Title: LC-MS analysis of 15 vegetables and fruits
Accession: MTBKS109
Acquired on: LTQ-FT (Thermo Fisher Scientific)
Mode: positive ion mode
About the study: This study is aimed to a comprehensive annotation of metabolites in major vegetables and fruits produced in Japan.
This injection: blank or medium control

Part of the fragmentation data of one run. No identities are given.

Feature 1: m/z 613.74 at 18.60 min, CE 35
(307.32,999) / (415.15,367) / (308.42,305) /
(455.08,212) / (349.25,177) / (437.03,118) /
(305.47,112) / (221.00,99) / (572.49,96) /
(325.12,76) / (570.37,68) / (331.05,63) /
(352.03,62) / (330.24,54) / (351.27,53) /
(176.84,45) / (567.69,43) / (280.51,41)

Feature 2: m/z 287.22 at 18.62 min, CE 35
(269.14,999) / (199.08,338) / (270.97,288) /
(225.06,274) / (176.95,257) / (259.22,213) /
(149.02,184) / (124.88,162) / (110.84,162) /
(231.14,160) / (222.72,150) / (241.30,149) /
(229.06,126) / (187.07,125) / (226.27,115) /
(214.92,101) / (158.98,99) / (213.29,99)

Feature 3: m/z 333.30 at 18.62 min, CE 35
(192.95,999) / (314.91,661) / (116.88,449) /
(140.80,283) / (199.00,223) / (198.30,176) /
(175.18,141) / (333.62,140) / (291.95,102) /
(271.12,95) / (138.96,91) / (125.06,86) /
(257.04,77) / (227.18,74) / (259.29,71) /
(110.83,71) / (134.76,71) / (256.29,70)

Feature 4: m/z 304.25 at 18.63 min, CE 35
(286.85,999) / (262.97,766) / (286.13,538) /
(280.78,260) / (263.96,257) / (242.17,116) /
(258.02,103) / (248.28,100) / (227.82,100) /
(232.00,74) / (258.98,53) / (243.83,50) /
(236.78,48) / (211.66,37) / (98.01,33) /
(281.48,33) / (276.25,33) / (199.11,32)

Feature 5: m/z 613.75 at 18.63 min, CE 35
(307.26,999) / (569.58,348) / (594.98,307) /
(472.95,232) / (305.29,214) / (309.05,131) /
(282.45,123) / (351.60,117) / (595.80,115) /
(568.94,110) / (349.34,105) / (577.90,102) /
(586.64,79) / (613.47,79) / (557.36,62) /
(588.73,58) / (267.11,56) / (415.51,50)

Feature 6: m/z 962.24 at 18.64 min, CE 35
(909.83,999) / (689.29,478)

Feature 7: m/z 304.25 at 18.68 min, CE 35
(262.86,999) / (286.94,984) / (286.03,517) /
(229.64,473) / (263.84,350) / (280.83,314) /
(259.01,153) / (258.36,145) / (277.14,136) /
(198.24,128) / (265.52,113) / (199.05,106) /
(222.06,96) / (228.00,80) / (165.04,77) /
(189.99,70) / (240.66,66) / (184.93,64)

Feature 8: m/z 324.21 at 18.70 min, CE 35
(268.13,999) / (212.06,28)

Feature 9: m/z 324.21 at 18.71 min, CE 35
(269.13,999) / (268.20,331) / (307.21,37) /
(213.06,35) / (308.31,24)

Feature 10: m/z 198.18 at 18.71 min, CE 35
(96.93,999) / (82.83,792) / (68.94,477) /
(121.03,470) / (106.98,443) / (80.88,412) /
(110.87,345) / (114.07,328) / (94.93,327) /
(92.94,322) / (99.90,277) / (124.97,237) /
(128.05,228) / (180.08,195) / (134.97,193) /
(85.82,167) / (71.89,158) / (78.88,152)

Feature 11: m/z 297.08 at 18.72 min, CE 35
(281.03,999) / (279.07,84) / (255.94,33)

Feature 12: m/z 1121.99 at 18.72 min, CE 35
(989.90,999) / (1122.06,530) / (889.99,395) /
(877.98,238) / (766.04,124) / (879.07,95) /
(778.04,95) / (677.96,82) / (891.01,80) /
(990.93,79) / (667.14,53) / (778.98,36) /
(791.11,34) / (653.97,33) / (646.18,32) /
(767.18,28) / (789.95,25) / (666.04,24)

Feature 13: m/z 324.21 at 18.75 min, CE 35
(268.07,999) / (212.01,30)

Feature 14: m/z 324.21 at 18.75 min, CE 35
(269.15,999) / (268.10,189) / (307.19,52) /
(213.04,24)

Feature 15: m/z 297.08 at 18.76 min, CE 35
(281.08,999) / (279.08,74) / (250.98,22)

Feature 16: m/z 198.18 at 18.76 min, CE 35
(96.84,999) / (82.80,960) / (106.93,505) /
(92.94,473) / (80.84,470) / (121.00,451) /
(68.83,448) / (94.90,406) / (113.98,345) /
(110.93,339) / (99.91,338) / (128.04,311) /
(125.00,223) / (138.64,217) / (180.03,216) /
(70.78,171) / (71.91,170) / (108.99,162)

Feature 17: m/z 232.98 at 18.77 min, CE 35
(191.74,999) / (217.97,144) / (209.86,134) /
(176.94,45) / (215.05,38) / (194.75,25)

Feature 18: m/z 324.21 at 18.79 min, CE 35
(268.11,999) / (212.06,32)

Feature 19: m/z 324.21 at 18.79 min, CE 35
(269.14,999) / (268.12,309) / (307.16,31) /
(213.09,29) / (212.07,20)

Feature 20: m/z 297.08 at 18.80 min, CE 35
(281.00,999) / (279.23,67) / (255.78,33) /
(239.04,25) / (255.07,22)

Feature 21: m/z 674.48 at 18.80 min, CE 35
(614.33,999) / (629.31,899) / (572.96,562) /
(628.47,511) / (221.14,496) / (435.42,406) /
(657.31,406) / (353.23,351) / (336.55,288) /
(637.72,280) / (473.16,270) / (367.38,189) /
(649.67,141) / (433.12,139)

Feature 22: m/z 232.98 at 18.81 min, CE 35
(191.80,999) / (217.89,137) / (209.88,117) /
(215.06,66) / (176.87,46) / (194.94,24)

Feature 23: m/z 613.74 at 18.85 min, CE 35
(307.32,999) / (349.31,708) / (485.05,481) /
(306.26,452) / (415.62,440) / (305.59,409) /
(605.22,354) / (286.78,329) / (568.16,295) /
(455.08,286) / (613.47,258) / (595.37,205) /
(397.29,195) / (546.94,186) / (371.10,173) /
(570.75,168) / (235.08,150) / (221.02,140)

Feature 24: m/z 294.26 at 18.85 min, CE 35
(249.03,999) / (275.77,43) / (253.89,35) /
(238.13,28) / (253.20,28) / (173.05,24) /
(251.19,23) / (214.92,20)

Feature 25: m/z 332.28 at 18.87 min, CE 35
(314.03,999) / (290.90,204) / (256.00,135) /
(296.42,117) / (304.18,99) / (331.93,98) /
(287.95,88) / (128.00,86) / (222.95,74) /
(253.11,66) / (315.05,49) / (291.96,38) /
(255.15,35) / (299.26,34) / (330.27,33) /
(253.93,31) / (220.13,31) / (287.09,26)

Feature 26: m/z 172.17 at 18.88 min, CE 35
(130.85,999) / (154.03,418) / (115.91,173) /
(89.91,90) / (154.86,87) / (88.83,64) /
(125.92,58) / (143.81,57) / (129.73,52) /
(127.97,38) / (148.49,33) / (162.41,26) /
(151.09,25) / (138.87,22) / (110.77,21)

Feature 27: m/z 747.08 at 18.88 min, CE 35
(309.51,999) / (723.61,886) / (675.75,523) /
(544.43,443) / (701.33,429) / (728.52,309) /
(548.37,239) / (268.10,206) / (327.18,200) /
(711.83,125)

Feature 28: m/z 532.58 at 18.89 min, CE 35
(282.32,999) / (283.29,290) / (514.81,182) /
(532.60,182) / (378.41,126) / (504.26,106) /
(268.33,73) / (172.07,48) / (307.81,42) /
(423.43,39) / (494.74,39) / (400.97,33) /
(277.27,22) / (294.45,22)

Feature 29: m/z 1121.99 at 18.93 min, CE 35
(990.08,999) / (1122.06,586) / (890.14,538) /
(877.80,351) / (991.09,249) / (777.94,185) /
(878.87,161) / (766.07,62) / (767.15,56) /
(789.98,45) / (779.08,42) / (857.95,41) /
(879.87,40) / (870.08,31) / (665.99,28) /
(666.93,26) / (803.98,25) / (768.07,21)

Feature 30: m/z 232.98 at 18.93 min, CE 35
(191.77,999) / (217.84,150) / (209.78,120) /
(214.98,45) / (176.85,32) / (194.86,21)

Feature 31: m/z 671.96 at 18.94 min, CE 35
(653.89,999) / (663.11,798) / (415.15,679) /
(455.27,507) / (513.25,422) / (408.46,372) /
(597.89,312) / (643.28,288) / (336.75,229) /
(545.01,216) / (439.31,191) / (257.31,185) /
(625.20,185) / (654.73,137)

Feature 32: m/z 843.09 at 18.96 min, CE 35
(783.22,999) / (784.62,883) / (807.25,815) /
(798.75,574) / (666.56,452)

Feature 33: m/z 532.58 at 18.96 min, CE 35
(282.37,999) / (283.47,191) / (378.44,190) /
(515.01,187) / (294.34,71) / (478.82,67) /
(420.11,56) / (491.77,50) / (284.47,45) /
(280.61,34) / (392.56,31) / (462.75,29) /
(314.46,24) / (320.92,21)

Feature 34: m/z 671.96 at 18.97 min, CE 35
(335.69,999) / (599.61,991) / (221.14,890) /
(235.27,459) / (391.30,275) / (512.98,218) /
(654.92,217) / (337.36,207)

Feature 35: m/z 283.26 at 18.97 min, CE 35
(265.12,999) / (266.98,447) / (177.04,267) /
(241.05,262) / (247.26,232) / (267.99,212) /
(88.92,184) / (133.04,169) / (135.02,158) /
(266.27,119) / (213.15,119) / (170.99,115) /
(195.00,82) / (169.03,79) / (171.86,77) /
(94.93,76) / (163.05,75) / (191.18,66)

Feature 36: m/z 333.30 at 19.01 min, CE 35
(193.00,999) / (198.86,340) / (291.73,305) /
(315.03,233) / (116.90,170) / (287.26,158) /
(140.97,146) / (256.92,132) / (151.07,102) /
(138.96,79) / (174.98,67) / (96.98,58) /
(137.22,56) / (333.64,50) / (135.14,49) /
(176.94,39) / (227.23,38) / (244.15,37)

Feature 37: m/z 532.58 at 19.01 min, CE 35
(282.39,999) / (532.87,447) / (488.81,321) /
(434.79,152) / (252.09,118) / (519.31,106) /
(394.34,102) / (515.01,101) / (388.84,76) /
(283.41,67) / (465.34,65) / (455.23,58) /
(280.12,52) / (471.04,47) / (496.87,46) /
(497.72,43) / (219.23,43) / (491.70,40)

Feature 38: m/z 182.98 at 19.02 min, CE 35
(141.75,999) / (164.93,56)

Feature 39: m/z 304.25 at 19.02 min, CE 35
(286.23,999) / (286.98,847) / (262.85,752) /
(199.13,183) / (257.90,175) / (276.28,166) /
(263.85,156) / (280.70,111) / (246.22,76) /
(260.15,73) / (258.87,72) / (273.91,65) /
(231.87,63) / (268.40,59) / (176.79,55) /
(206.24,52) / (122.86,52) / (245.34,48)

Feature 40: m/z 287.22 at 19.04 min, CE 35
(269.07,999) / (270.87,277) / (224.94,251) /
(199.09,230) / (245.28,215) / (231.15,198) /
(177.01,193) / (227.16,189) / (202.96,138) /
(163.08,125) / (222.97,119) / (124.89,111) /
(251.00,106) / (149.18,104) / (241.18,101) /
(189.01,94) / (123.02,92) / (174.97,81)

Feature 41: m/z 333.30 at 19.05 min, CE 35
(193.02,999) / (116.82,497) / (140.93,426) /
(256.72,342) / (314.93,293) / (291.83,202) /
(297.00,145) / (138.97,143) / (198.10,142) /
(287.17,115) / (290.72,111) / (270.95,109) /
(273.26,95) / (300.71,92) / (304.94,91) /
(255.76,91) / (198.78,80) / (134.85,76)

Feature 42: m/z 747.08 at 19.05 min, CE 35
(735.75,999) / (700.64,709) / (495.34,526) /
(728.87,515) / (441.42,470) / (705.54,459) /
(665.51,359) / (256.89,277)

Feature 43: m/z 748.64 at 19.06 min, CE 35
(560.83,999) / (731.64,799) / (308.96,619) /
(659.54,542) / (648.41,499) / (720.63,468) /
(748.99,414) / (575.62,294)

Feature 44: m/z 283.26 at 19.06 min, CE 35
(265.08,999) / (267.11,431) / (177.01,281) /
(132.99,280) / (247.22,268) / (241.15,227) /
(195.09,141) / (88.84,134) / (268.06,125) /
(266.44,119) / (94.92,117) / (213.12,116) /
(171.01,81) / (171.89,77) / (148.92,69) /
(255.28,67) / (135.06,66) / (120.91,62)

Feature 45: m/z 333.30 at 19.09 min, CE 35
(192.98,999) / (315.03,703) / (116.97,607) /
(140.95,437) / (256.92,437) / (198.75,262) /
(174.96,210) / (304.97,155) / (323.80,135) /
(139.06,112) / (124.91,103) / (291.85,97) /
(306.11,85) / (287.30,81) / (207.28,77) /
(150.96,76) / (277.30,64) / (318.16,60)

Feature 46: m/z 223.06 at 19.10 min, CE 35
(206.95,999) / (208.91,80) / (204.89,35)

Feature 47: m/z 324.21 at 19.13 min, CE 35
(269.20,999) / (268.24,319) / (307.14,59) /
(213.06,26) / (308.29,20) / (283.37,20)

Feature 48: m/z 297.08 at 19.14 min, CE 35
(281.09,999) / (279.13,87)

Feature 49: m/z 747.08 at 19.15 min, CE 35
(710.91,999) / (746.77,808) / (594.56,802) /
(433.08,656) / (728.67,513) / (547.59,365)

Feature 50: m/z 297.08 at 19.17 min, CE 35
(281.09,999) / (279.20,78) / (255.72,25)

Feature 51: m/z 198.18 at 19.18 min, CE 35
(96.93,999) / (82.81,907) / (94.94,673) /
(92.94,533) / (106.86,519) / (120.93,448) /
(68.88,410) / (80.88,392) / (128.02,363) /
(110.99,308) / (113.98,268) / (124.98,236) /
(180.03,235) / (71.81,225) / (78.90,222) /
(134.94,220) / (99.90,205) / (66.85,169)

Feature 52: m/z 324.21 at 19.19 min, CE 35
(269.13,999) / (268.10,301) / (307.06,28) /
(213.08,23)

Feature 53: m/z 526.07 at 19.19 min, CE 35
(484.74,999) / (385.30,825) / (367.02,768) /
(507.63,752) / (308.97,608) / (355.38,502) /
(516.94,383) / (264.94,335) / (480.96,334) /
(502.62,306) / (177.04,290) / (323.07,283) /
(509.91,256) / (509.29,251) / (371.79,225) /
(521.08,164) / (482.56,160) / (419.64,153)

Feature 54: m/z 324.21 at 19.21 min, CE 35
(268.10,999) / (212.02,36)

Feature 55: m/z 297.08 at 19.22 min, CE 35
(280.99,999) / (279.26,71)

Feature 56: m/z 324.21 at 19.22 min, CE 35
(269.16,999) / (268.07,380) / (307.24,35)

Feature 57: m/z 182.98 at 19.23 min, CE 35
(141.85,999) / (164.95,44) / (104.96,28)

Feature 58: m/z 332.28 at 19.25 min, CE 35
(313.91,999) / (315.33,180) / (291.93,109) /
(305.17,90) / (332.09,78) / (290.88,61) /
(273.13,60) / (115.79,57) / (194.01,56) /
(268.37,55) / (252.92,54) / (200.69,51) /
(308.66,47) / (297.33,44) / (131.16,43) /
(240.97,40) / (274.16,37) / (256.27,33)

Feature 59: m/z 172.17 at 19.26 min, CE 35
(130.77,999) / (153.88,635) / (115.84,104) /
(125.98,91) / (112.73,82) / (88.91,80) /
(126.96,54) / (148.87,53) / (89.85,38) /
(113.64,30) / (127.93,28) / (132.89,23) /
(102.05,23) / (136.09,22) / (84.03,22) /
(143.75,20)

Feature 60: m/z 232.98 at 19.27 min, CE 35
(191.78,999) / (209.73,173) / (217.89,113) /
(214.90,55) / (176.86,46) / (194.78,22)

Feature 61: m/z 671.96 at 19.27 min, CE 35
(455.64,999) / (249.28,996) / (654.86,966) /
(309.15,954) / (625.55,754) / (454.80,749) /
(630.45,678) / (364.44,572) / (367.29,567) /
(475.32,547) / (636.19,538) / (415.23,433)

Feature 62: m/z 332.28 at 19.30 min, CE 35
(313.88,999) / (291.21,154) / (255.36,148) /
(275.13,110) / (214.80,108) / (317.12,102) /
(262.03,77) / (275.84,76) / (288.22,70) /
(315.87,67) / (109.14,64) / (289.08,63) /
(193.22,57) / (258.06,54) / (200.18,51) /
(314.86,50) / (309.52,49) / (227.53,48)

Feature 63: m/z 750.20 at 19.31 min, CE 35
(717.66,999) / (704.46,413) / (307.51,371) /
(714.37,367) / (691.35,360) / (749.84,291) /
(670.69,267) / (738.82,237)

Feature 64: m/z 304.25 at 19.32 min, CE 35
(286.17,999) / (262.89,776) / (286.93,745) /
(283.98,166) / (258.84,115) / (199.25,89) /
(245.12,87) / (278.99,66) / (280.76,60) /
(235.36,55) / (302.08,54) / (160.98,52) /
(263.97,49) / (195.15,48) / (134.17,44) /
(228.06,41) / (168.95,41) / (246.30,35)

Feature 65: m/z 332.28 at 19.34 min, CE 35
(313.90,999) / (315.05,168) / (290.78,113) /
(322.92,104) / (304.03,82) / (275.09,74) /
(287.92,66) / (316.99,60) / (245.95,54) /
(259.98,52) / (124.83,51) / (214.92,51) /
(311.87,51) / (184.97,51) / (274.45,50) /
(136.08,48) / (254.08,46) / (331.97,45)

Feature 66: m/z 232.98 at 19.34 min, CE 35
(191.80,999) / (209.79,123) / (217.88,113) /
(214.91,61) / (176.88,28)

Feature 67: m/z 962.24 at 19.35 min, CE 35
(915.86,999) / (962.30,716) / (639.53,712)

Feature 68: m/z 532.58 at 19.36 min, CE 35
(282.32,999) / (501.86,141) / (515.29,131) /
(283.29,128) / (532.69,125) / (420.22,78) /
(504.25,67) / (487.58,60) / (280.19,57) /
(514.01,48) / (486.90,40) / (294.40,30) /
(496.57,24) / (371.30,23)

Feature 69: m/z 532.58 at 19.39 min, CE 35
(282.29,999) / (532.42,364) / (513.96,221) /
(500.25,152) / (486.47,148) / (283.28,127) /
(514.87,99) / (515.58,86) / (434.74,86) /
(314.11,83) / (431.05,77) / (379.74,76) /
(223.91,57) / (475.70,55) / (401.88,49) /
(491.06,46) / (487.21,38) / (491.81,31)

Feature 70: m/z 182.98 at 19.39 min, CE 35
(141.79,999) / (164.91,51) / (104.94,21)

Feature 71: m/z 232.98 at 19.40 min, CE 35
(191.81,999) / (217.94,139) / (209.87,126) /
(176.82,54) / (215.10,45) / (194.98,25)

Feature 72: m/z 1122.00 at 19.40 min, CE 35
(989.94,999) / (1121.97,443) / (889.85,281) /
(878.05,170) / (778.06,160) / (991.01,118) /
(779.03,77) / (677.84,76) / (766.01,71) /
(878.95,64) / (666.86,50) / (771.27,44) /
(566.88,42) / (790.10,36) / (454.04,35) /
(879.78,35) / (1008.35,33) / (921.94,25)

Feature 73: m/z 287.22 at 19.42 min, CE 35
(269.10,999) / (162.98,285) / (199.00,261) /
(177.09,243) / (241.16,231) / (186.79,217) /
(160.96,184) / (224.86,168) / (271.00,168) /
(259.13,165) / (165.06,154) / (123.07,146) /
(242.20,134) / (175.12,124) / (149.11,124) /
(245.08,111) / (188.92,108) / (227.06,102)

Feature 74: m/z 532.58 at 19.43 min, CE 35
(282.36,999) / (532.69,146) / (283.28,116) /
(491.33,112) / (514.68,80) / (497.66,69) /
(166.16,64) / (504.31,42) / (438.65,32) /
(427.36,31) / (488.93,30) / (294.41,30) /
(335.71,24)
